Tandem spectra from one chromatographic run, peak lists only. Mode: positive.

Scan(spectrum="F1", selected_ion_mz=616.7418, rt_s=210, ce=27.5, ions=[(557.1649, 100), (558.1690, 30), (91.9511, 12), (89.0601, 11), (133.0865, 6), (61.9068, 6), (309.2798, 5), (300.3649, 3), (197.9348, 3), (91.9562, 3), (140.9011, 2), (64.0246, 2)])

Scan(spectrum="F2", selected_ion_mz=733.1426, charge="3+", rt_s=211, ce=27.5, ions=[(309.2795, 100), (310.2839, 17), (177.1125, 14), (846.4125, 7), (1687.4886, 6), (761.6614, 6), (412.7980, 5), (711.9761, 5), (327.2861, 5), (348.5074, 5), (221.1393, 5), (351.8226, 4), (282.8745, 4), (229.6660, 4), (158.8083, 3)])

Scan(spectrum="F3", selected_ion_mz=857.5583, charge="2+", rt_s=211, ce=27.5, ions=[(283.2645, 100), (133.0859, 25), (177.1122, 14), (631.5248, 11), (596.1475, 10), (207.2455, 10), (496.5610, 9), (500.9077, 9), (212.9431, 7), (197.8688, 7), (140.7996, 5)])

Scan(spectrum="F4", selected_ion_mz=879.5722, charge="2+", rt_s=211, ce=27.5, ions=[(283.2633, 100), (133.0859, 38), (1081.2866, 13), (503.8383, 12), (309.2832, 11), (319.7390, 11), (177.1116, 11), (270.3197, 10), (242.4746, 10), (203.9823, 9), (166.6239, 8), (138.1574, 7)])

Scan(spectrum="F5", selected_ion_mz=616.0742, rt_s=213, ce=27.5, ions=[(557.1658, 100), (89.0601, 6), (133.0866, 5), (91.9494, 5), (61.9068, 5), (309.2806, 3), (498.1502, 3), (91.9547, 2), (557.2551, 2), (127.0988, 2)])

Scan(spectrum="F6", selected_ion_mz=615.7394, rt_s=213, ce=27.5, ions=[(557.1655, 100), (89.0602, 9), (91.9525, 9), (61.9068, 7), (133.0865, 6), (309.2805, 5), (398.3188, 4), (395.0046, 3), (304.8594, 3), (166.8997, 3), (184.2096, 3), (60.0866, 3)])

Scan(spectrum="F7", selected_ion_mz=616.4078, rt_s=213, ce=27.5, ions=[(557.1656, 100), (89.0600, 6), (61.9071, 5), (91.9481, 4), (498.1512, 3), (557.0792, 3), (543.1487, 3), (598.1555, 2), (61.9042, 2), (295.8313, 2), (133.0862, 2), (447.9287, 2)])

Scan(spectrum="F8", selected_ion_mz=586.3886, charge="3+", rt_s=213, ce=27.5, ions=[(527.2546, 100), (518.3241, 28), (778.0309, 23), (1507.9264, 23), (1135.7542, 21), (459.2517, 20), (689.1837, 19), (511.3095, 18), (330.6910, 18), (576.6849, 17), (397.2838, 15), (334.5442, 15), (271.8814, 13), (299.4453, 12), (168.8230, 12), (165.6231, 12), (124.8640, 10)])

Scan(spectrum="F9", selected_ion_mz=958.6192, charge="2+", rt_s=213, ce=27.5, ions=[(309.2798, 100), (133.0865, 30), (310.2839, 16), (177.1133, 9), (415.2518, 3), (311.2942, 3), (590.7429, 3), (419.2342, 3), (155.0704, 3), (175.0975, 2), (283.1777, 2), (370.3177, 2), (208.3303, 2), (272.9514, 2), (225.1932, 2), (183.4587, 2), (199.6105, 2)])

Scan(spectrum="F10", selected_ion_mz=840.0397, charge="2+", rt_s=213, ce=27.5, ions=[(309.2797, 100), (133.0864, 35), (177.1127, 13), (155.0702, 5), (310.2855, 5), (1673.9763, 4), (611.9725, 4), (283.1766, 3), (921.0215, 3), (137.0598, 3), (327.2048, 3), (374.0297, 3), (641.9534, 3), (221.1391, 3), (439.3280, 3), (131.0700, 3), (305.2788, 2), (233.3850, 2)])

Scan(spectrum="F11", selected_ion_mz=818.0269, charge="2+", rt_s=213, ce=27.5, ions=[(309.2798, 100), (133.0864, 47), (177.1124, 12), (419.2287, 5), (199.0969, 4), (1537.2205, 4), (155.0700, 4), (113.0595, 4), (782.3973, 4), (540.1600, 4), (632.2185, 3), (679.4360, 3), (239.1481, 3), (552.3014, 3), (283.1754, 3), (305.7080, 3), (137.0597, 3), (131.0706, 3)])

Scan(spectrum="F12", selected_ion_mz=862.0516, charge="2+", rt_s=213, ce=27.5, ions=[(309.2798, 100), (133.0865, 38), (310.2837, 23), (177.1124, 11), (683.1321, 4), (943.2939, 4), (1109.3380, 4), (561.1902, 4), (283.1775, 4), (331.1805, 3), (221.1385, 3), (137.0598, 3), (155.0698, 3), (296.6732, 3), (384.3575, 3), (141.6009, 2), (135.0103, 2), (151.4982, 2)])

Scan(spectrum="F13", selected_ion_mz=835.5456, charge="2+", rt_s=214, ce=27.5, ions=[(283.2643, 100), (133.0865, 33), (284.2673, 13), (1590.7469, 12), (309.2798, 7), (213.8755, 7), (173.2869, 6), (234.7671, 6), (144.2148, 5), (133.0939, 5)])

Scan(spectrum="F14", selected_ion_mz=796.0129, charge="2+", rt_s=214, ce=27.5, ions=[(309.2796, 100), (133.0863, 63), (177.1128, 17), (678.1557, 8), (728.1340, 7), (155.0704, 6), (111.0442, 5), (1415.0691, 5), (239.1482, 5), (287.1501, 5), (1247.8385, 5), (283.1746, 4), (131.0704, 4), (221.1372, 4), (808.9235, 4), (137.0592, 4), (151.0960, 4), (113.0596, 3)])

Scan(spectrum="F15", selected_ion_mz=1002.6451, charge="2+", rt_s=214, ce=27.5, ions=[(309.2798, 100), (310.2840, 15), (1545.4480, 13), (311.2960, 9), (265.8394, 9), (172.7486, 7), (178.5293, 6), (185.5447, 6), (144.7111, 5)])

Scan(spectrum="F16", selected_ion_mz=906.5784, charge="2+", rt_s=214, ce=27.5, ions=[(309.2793, 100), (133.0858, 28), (310.2835, 21), (714.4858, 9), (502.8374, 9), (788.4048, 8), (684.1616, 7), (262.8168, 6), (190.5468, 6), (223.5377, 6), (158.6397, 5)])

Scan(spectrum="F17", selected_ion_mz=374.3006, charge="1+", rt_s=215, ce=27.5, ions=[(374.3041, 100), (91.9526, 5), (189.1473, 1), (54.9728, 1)])

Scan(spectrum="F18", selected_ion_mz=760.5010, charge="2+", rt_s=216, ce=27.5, ions=[(309.2795, 100), (133.0863, 78), (177.1126, 22), (331.1769, 7), (111.0444, 6), (155.0708, 5), (283.1757, 5), (287.1494, 5), (310.2822, 5), (175.0968, 5), (137.0600, 5), (239.1504, 5), (131.0708, 4), (113.0600, 4), (375.2010, 4), (184.0749, 3), (243.1234, 3), (195.1236, 3)])

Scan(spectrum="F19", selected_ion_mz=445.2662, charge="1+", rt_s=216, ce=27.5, ions=[(445.2707, 100), (91.9526, 28), (265.2407, 8), (138.1691, 8), (99.9465, 7), (146.9828, 7), (276.7911, 7), (169.9624, 6)])

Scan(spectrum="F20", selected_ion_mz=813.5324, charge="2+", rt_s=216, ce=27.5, ions=[(283.2636, 100), (133.0858, 27), (284.2677, 18), (177.1131, 9), (494.5588, 9), (283.8197, 9), (162.3232, 7), (140.0058, 6), (146.7221, 6), (137.9650, 6)])

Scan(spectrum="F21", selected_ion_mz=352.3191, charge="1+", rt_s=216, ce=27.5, ions=[(91.9541, 100), (335.2950, 99), (109.1018, 49), (95.0856, 46), (81.0702, 42), (151.1291, 34)])

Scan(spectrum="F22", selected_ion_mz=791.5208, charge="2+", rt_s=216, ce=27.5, ions=[(283.2639, 100), (133.0856, 25), (284.2673, 13), (825.4832, 12), (1450.7137, 11), (672.6890, 11), (770.6376, 10), (177.1116, 9), (358.6401, 9), (309.2848, 8), (157.3795, 6), (161.4572, 6), (123.5275, 5)])

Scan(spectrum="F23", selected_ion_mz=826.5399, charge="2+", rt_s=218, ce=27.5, ions=[(309.2796, 100), (133.0863, 27), (177.1127, 11), (310.2827, 6), (155.0700, 3), (283.1762, 3), (175.0962, 2), (131.0699, 2), (375.2027, 2), (419.2293, 2), (239.1489, 2), (287.1496, 2), (137.0592, 2)])

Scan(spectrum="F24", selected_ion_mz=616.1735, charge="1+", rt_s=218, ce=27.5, ions=[(616.1790, 100), (557.1653, 28), (91.9537, 2), (61.9067, 1), (91.9475, 1), (412.4539, 1), (245.9657, 1), (88.0704, 1), (119.9652, 1)])

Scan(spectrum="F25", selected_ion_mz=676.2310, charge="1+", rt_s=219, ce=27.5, ions=[(616.1791, 100), (557.1652, 11), (657.2071, 2)])

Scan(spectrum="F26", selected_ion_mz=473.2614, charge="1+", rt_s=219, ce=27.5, ions=[(473.2654, 100), (146.9825, 37), (327.2906, 31), (91.9523, 18), (118.0580, 5), (160.9581, 5), (66.9198, 4)])

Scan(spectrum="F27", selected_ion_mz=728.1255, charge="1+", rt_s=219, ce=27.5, ions=[(678.1525, 100), (91.9516, 97), (521.1413, 90), (77.9691, 67), (576.1104, 49), (616.1517, 47), (89.0599, 42), (440.6863, 35), (269.8093, 35), (259.3107, 33), (663.8817, 31), (402.2733, 29), (62.0821, 26)])

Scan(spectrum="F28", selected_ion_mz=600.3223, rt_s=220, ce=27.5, ions=[(104.1073, 100), (473.2629, 72), (91.9530, 69), (532.3395, 44), (280.8019, 30), (173.0882, 28), (184.0751, 25), (516.9143, 25), (343.0523, 25), (354.7755, 22), (137.1512, 22)])

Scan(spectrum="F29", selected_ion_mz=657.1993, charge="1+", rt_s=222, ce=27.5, ions=[(616.1788, 100), (557.1652, 11), (657.2073, 2)])

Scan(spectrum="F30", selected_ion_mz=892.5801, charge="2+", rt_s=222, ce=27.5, ions=[(309.2795, 100), (133.0864, 29), (310.2832, 21), (177.1120, 9), (600.9458, 3), (137.0602, 3), (503.1869, 3), (444.3765, 3), (175.0967, 2), (221.3595, 2)])

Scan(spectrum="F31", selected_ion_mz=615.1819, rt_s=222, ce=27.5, ions=[(615.1862, 100), (556.1742, 25), (91.9538, 7), (91.9475, 4), (89.0598, 4), (518.1794, 3), (152.1037, 2), (492.8516, 2), (63.9421, 2)])

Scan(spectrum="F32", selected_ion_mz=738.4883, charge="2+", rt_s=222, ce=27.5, ions=[(309.2795, 100), (133.0863, 40), (177.1127, 14), (243.1234, 6), (155.0709, 5), (199.0975, 5), (131.0710, 4), (184.0739, 3), (181.0848, 3), (239.1502, 3), (265.2522, 3), (137.0602, 3), (419.2292, 2), (438.0359, 2), (331.1755, 2), (196.9591, 2), (412.9012, 2), (469.2610, 2)])

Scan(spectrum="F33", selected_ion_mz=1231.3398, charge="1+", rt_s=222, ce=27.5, ions=[(615.1711, 100), (571.1815, 47), (498.1515, 30), (556.1578, 11), (597.1595, 11), (542.1406, 10), (616.1801, 10), (579.1475, 8), (555.1522, 7), (560.1526, 7), (537.1406, 7), (91.9508, 5), (535.1591, 5), (570.1749, 4), (524.1324, 4), (569.1664, 4), (600.1462, 3), (511.1610, 2)])

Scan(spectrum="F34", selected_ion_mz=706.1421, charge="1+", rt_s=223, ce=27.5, ions=[(521.1449, 100), (678.1533, 96), (77.9690, 78), (91.9508, 77), (576.1185, 47), (184.0746, 42), (116.9927, 33), (616.1518, 30), (89.9689, 27), (118.0011, 19), (648.1421, 19), (601.1203, 17), (528.9165, 16), (549.1725, 16), (528.9961, 14), (136.0782, 14), (81.1171, 11)])

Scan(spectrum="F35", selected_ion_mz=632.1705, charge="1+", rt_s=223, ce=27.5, ions=[(632.1726, 100), (91.9501, 51), (572.1505, 43), (604.1730, 28), (614.1663, 17), (52.9414, 8)])

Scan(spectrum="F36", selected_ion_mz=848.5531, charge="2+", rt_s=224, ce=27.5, ions=[(309.2795, 100), (133.0863, 27), (177.1125, 8), (239.1496, 4), (310.2838, 4), (1605.4093, 3), (1565.5538, 3), (287.1492, 3), (283.1745, 3), (331.1774, 3), (528.6870, 2), (262.7863, 2), (371.8715, 2)])

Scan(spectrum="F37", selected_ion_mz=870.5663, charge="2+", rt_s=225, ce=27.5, ions=[(309.2794, 100), (133.0863, 29), (177.1121, 8), (311.2958, 8), (310.2830, 6), (1039.4431, 4), (1429.7784, 4), (525.4410, 4), (639.2967, 4), (515.8382, 4), (856.7173, 4), (550.1512, 3), (155.0704, 3), (137.0598, 3), (451.2461, 3), (175.0964, 3), (462.4214, 3), (371.8553, 3)])

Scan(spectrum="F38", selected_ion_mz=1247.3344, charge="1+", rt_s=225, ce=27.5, ions=[(616.1793, 100), (631.1666, 65), (603.1659, 19), (91.9499, 16), (463.1802, 9), (720.9387, 8)])

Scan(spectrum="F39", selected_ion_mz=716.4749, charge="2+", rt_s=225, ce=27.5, ions=[(309.2794, 100), (133.0864, 48), (177.1134, 10), (184.0736, 8), (839.7599, 7), (825.2419, 7), (239.1508, 6), (179.2322, 6)])

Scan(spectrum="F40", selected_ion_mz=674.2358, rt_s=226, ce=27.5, ions=[(614.1835, 100), (555.1676, 8), (91.9511, 5), (655.2102, 4), (184.0748, 4), (633.1825, 3), (614.2861, 3), (89.0603, 3), (503.5174, 2)])

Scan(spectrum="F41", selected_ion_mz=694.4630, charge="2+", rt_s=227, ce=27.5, ions=[(309.2801, 100), (133.0865, 56), (184.0737, 37), (634.1686, 21), (1186.8131, 17), (1198.4618, 15), (199.4837, 14), (326.0729, 14), (375.9297, 14), (211.7940, 13), (209.2639, 13), (175.1563, 13)])

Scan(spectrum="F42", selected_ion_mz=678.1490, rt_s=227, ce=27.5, ions=[(618.1847, 100), (617.1808, 13), (559.1723, 8), (91.9538, 3), (184.0741, 3), (659.2059, 3), (77.9692, 3), (91.9485, 2), (308.1344, 2), (521.1472, 2)])

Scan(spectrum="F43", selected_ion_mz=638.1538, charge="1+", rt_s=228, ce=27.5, ions=[(91.9512, 100), (184.0740, 41), (509.7162, 31), (551.6530, 26), (198.8266, 25), (294.1824, 22)])

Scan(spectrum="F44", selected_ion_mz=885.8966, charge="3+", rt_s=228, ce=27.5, ions=[(311.2950, 100), (309.2792, 30), (2164.4568, 28), (546.3605, 27), (934.0332, 26), (642.5541, 23), (312.3000, 21), (247.1286, 19), (223.0372, 16)])

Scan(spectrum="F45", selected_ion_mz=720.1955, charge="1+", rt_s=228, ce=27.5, ions=[(91.9503, 100), (89.0602, 85), (184.0745, 72), (77.9690, 46), (453.7278, 33), (212.1375, 32), (89.9691, 32), (494.8189, 32), (212.8244, 32), (254.2819, 31), (495.8432, 30)])

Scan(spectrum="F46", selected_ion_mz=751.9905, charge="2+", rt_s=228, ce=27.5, ions=[(309.2794, 100), (133.0866, 51), (177.1131, 15), (1223.8389, 14), (1157.9504, 13), (595.2111, 12), (1122.4342, 12), (162.4261, 12), (495.9271, 12), (768.3507, 12), (388.0365, 12), (690.6251, 11), (205.6141, 10)])

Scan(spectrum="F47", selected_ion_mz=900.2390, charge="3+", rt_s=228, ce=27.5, ions=[(311.2956, 100), (546.3567, 46), (2544.3738, 40), (2042.0017, 30), (463.2397, 23), (1047.8851, 23), (309.2817, 22), (664.4339, 21), (211.6786, 19), (287.7848, 18), (312.3005, 18), (292.1019, 16), (228.7211, 15)])

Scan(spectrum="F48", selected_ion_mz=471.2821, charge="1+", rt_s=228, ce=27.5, ions=[(471.2840, 100), (411.1749, 50), (91.9504, 38), (276.2845, 32), (416.2094, 29), (51.9732, 27)])

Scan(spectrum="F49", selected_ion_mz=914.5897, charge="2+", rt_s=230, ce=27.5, ions=[(309.2806, 100), (488.2880, 93), (133.0866, 82), (547.3597, 73), (311.2951, 68), (870.3574, 62), (1448.5844, 53), (635.3713, 46), (800.4290, 46), (186.6614, 42), (487.2834, 40), (146.9809, 39), (346.2188, 36), (245.3227, 34), (180.8680, 30), (186.6457, 30), (171.2621, 29)])

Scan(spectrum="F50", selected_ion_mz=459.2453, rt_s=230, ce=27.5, ions=[(459.2485, 100), (91.9507, 72), (146.9822, 51), (84.9226, 35), (227.0728, 34), (78.8923, 31), (62.0795, 30), (73.9922, 28)])

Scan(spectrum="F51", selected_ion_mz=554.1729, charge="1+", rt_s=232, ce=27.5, ions=[(104.1074, 100), (184.0741, 70), (91.9525, 41), (464.0219, 36), (406.1610, 34), (286.8369, 32), (103.0386, 30), (170.8610, 26)])

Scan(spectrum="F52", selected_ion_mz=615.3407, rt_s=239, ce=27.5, ions=[(91.9499, 100), (488.2868, 40), (91.9549, 32), (89.0728, 28), (129.9847, 28), (66.9681, 27)])

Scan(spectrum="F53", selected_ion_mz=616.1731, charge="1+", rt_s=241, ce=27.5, ions=[(616.1791, 100), (557.1653, 30), (91.9538, 4), (61.9068, 1), (347.3768, 1), (448.7243, 1), (308.7346, 1), (557.2344, 1), (138.1440, 1), (223.7788, 1), (66.0807, 1), (76.0291, 1), (340.9861, 1)])

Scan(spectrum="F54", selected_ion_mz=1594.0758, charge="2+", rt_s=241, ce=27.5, ions=[(546.3550, 100), (487.2811, 65), (547.3580, 34), (488.2841, 17), (1069.7207, 11), (1070.7240, 9), (538.3893, 4), (548.3583, 2)])

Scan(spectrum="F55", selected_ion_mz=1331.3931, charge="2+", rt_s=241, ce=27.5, ions=[(546.3549, 100), (487.2811, 79), (547.3582, 18), (488.2843, 12), (1069.7198, 10), (1070.7228, 3), (538.3889, 3), (341.3060, 2)])

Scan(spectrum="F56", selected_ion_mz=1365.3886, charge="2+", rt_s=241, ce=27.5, ions=[(546.3546, 100), (487.2811, 61), (547.3582, 15), (1069.7208, 12), (488.2837, 8), (1070.7249, 5), (538.3895, 3), (988.6076, 2)])

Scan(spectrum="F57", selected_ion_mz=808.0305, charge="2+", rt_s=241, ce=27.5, ions=[(184.0729, 100), (1221.0383, 98), (198.7336, 71), (450.9511, 65), (355.6219, 63), (204.5561, 63), (386.0578, 61), (133.0858, 60), (255.5327, 58), (187.8705, 51), (134.7205, 42), (155.0829, 42), (162.2795, 41), (139.2355, 41)])

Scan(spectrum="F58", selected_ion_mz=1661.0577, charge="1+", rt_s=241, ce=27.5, ions=[(546.3562, 100), (487.2810, 81), (1069.7335, 11), (1380.8048, 9), (842.4612, 9), (1322.9373, 9), (1282.7965, 9), (411.0820, 8), (706.1885, 8), (877.5483, 8), (146.4222, 4), (123.9653, 4)])

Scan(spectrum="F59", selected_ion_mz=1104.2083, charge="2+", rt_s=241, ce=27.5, ions=[(546.3546, 100), (487.2810, 84), (547.3589, 20), (488.2861, 15), (1069.7172, 6), (779.0582, 3), (341.3056, 2), (973.6486, 2), (778.9146, 2)])

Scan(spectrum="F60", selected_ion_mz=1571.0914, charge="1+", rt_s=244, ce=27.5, ions=[(524.3727, 100), (184.0739, 81), (525.3766, 38), (487.2827, 26), (546.3558, 23), (506.3600, 16), (507.3678, 8), (821.7172, 4), (898.4944, 4), (185.0766, 4), (704.9078, 4), (547.3635, 4), (768.1242, 4), (489.6231, 3), (247.1967, 3), (201.8200, 3), (163.5849, 3), (166.7707, 3)])

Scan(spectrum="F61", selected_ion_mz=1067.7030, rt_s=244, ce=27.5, ions=[(104.1073, 100), (184.0737, 10), (91.9486, 9), (91.9549, 7), (487.2786, 7), (524.3718, 5), (105.1110, 5), (546.3577, 4), (544.3370, 4), (456.1555, 4), (343.3582, 4), (510.3287, 4), (89.0598, 4), (761.2893, 3), (467.7411, 3), (377.9371, 3)])

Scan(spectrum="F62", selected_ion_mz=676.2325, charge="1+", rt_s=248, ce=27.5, ions=[(616.1791, 100), (184.0741, 12), (91.9527, 11), (557.1652, 9), (616.0765, 4), (616.2827, 3), (657.2069, 3), (322.8105, 2), (198.8011, 2), (651.7822, 2), (132.8702, 2), (505.8943, 2)])

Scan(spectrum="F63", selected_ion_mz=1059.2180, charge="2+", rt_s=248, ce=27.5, ions=[(487.2827, 100), (546.3580, 94), (1142.9530, 76), (709.9720, 67), (1050.6478, 67), (666.1579, 60), (267.2181, 44), (285.0065, 41), (220.2139, 40), (204.4585, 40), (164.9292, 39), (249.4447, 39), (190.7716, 38), (172.9908, 35)])

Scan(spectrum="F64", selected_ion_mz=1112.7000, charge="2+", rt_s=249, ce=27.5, ions=[(546.3563, 100), (487.2816, 96), (2191.1172, 38), (355.6651, 30), (661.7456, 30), (499.6347, 26), (171.0351, 22), (197.8011, 20)])

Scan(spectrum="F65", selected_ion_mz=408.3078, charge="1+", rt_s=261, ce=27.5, ions=[(91.9532, 100), (170.1283, 69), (221.8949, 61), (136.0122, 55), (50.0244, 51), (52.9248, 50)])

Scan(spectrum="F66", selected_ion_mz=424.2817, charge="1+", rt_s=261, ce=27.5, ions=[(91.9502, 100), (201.9068, 55), (408.8207, 48), (112.0274, 47), (66.0752, 38)])

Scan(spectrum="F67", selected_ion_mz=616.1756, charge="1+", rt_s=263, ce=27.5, ions=[(616.1793, 100), (557.1627, 28), (91.9508, 12), (169.0022, 3), (323.8111, 3), (233.8167, 3)])

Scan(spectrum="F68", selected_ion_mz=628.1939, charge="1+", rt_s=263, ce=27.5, ions=[(104.1075, 100), (501.2970, 61), (184.0740, 36), (560.3671, 24), (91.9534, 23), (91.9482, 14), (129.1304, 11), (150.0997, 10)])

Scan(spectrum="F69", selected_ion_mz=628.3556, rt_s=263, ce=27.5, ions=[(104.1073, 100), (501.2978, 71), (184.0742, 35), (91.9546, 21), (560.3666, 16), (91.9490, 15), (146.9828, 14), (428.9062, 10), (311.9497, 10), (423.6886, 10), (93.0080, 10)])

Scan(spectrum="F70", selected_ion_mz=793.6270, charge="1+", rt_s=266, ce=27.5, ions=[(250.1785, 100), (81.0189, 91), (221.1752, 62), (91.9489, 46), (89.0602, 34), (91.9540, 32), (94.0272, 25), (236.1626, 25), (489.0865, 24), (778.9623, 22), (463.9939, 22), (411.1361, 21), (377.6921, 20), (408.2635, 19), (73.9552, 18), (69.0164, 16)])

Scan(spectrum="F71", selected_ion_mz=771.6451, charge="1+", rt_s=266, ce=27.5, ions=[(91.9504, 100), (89.0599, 69), (261.9425, 60), (312.9005, 58), (280.1316, 57), (450.7919, 56), (466.9941, 53), (471.5473, 52), (78.0246, 50), (232.8270, 47), (75.8873, 43)])

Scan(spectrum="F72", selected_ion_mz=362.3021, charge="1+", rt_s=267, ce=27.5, ions=[(362.3039, 100), (91.9536, 6), (275.0569, 2), (110.9226, 2)])

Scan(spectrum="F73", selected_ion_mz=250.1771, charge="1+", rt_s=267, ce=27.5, ions=[(250.1785, 100), (91.9516, 2), (193.1066, 1), (245.9130, 1), (74.0666, 1)])

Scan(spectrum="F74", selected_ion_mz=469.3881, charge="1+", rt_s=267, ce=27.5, ions=[(91.9528, 100), (370.2505, 56), (197.0984, 50), (329.6767, 49), (91.9477, 47), (145.9927, 43), (58.0017, 41), (53.9421, 36)])

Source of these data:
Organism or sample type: Mus musculus
MS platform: Thermo Q Exactive Orbitrap
Study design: Mice on different diets (control, high-fat diet, linoleic acid-enriched diet) were treated with dimethyl fumarate or vehicle in an EAE model of multiple sclerosis. Plasma lipidomics tests how diet changes the response to dimethyl fumarate.
Treatment: vehicle
Medium: high-fat diet
Material: blood plasma
Run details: chromatography: Reversed phase; Thermo Acclaim C30 (150 x 2.1mm,3um); diet: HFD
Data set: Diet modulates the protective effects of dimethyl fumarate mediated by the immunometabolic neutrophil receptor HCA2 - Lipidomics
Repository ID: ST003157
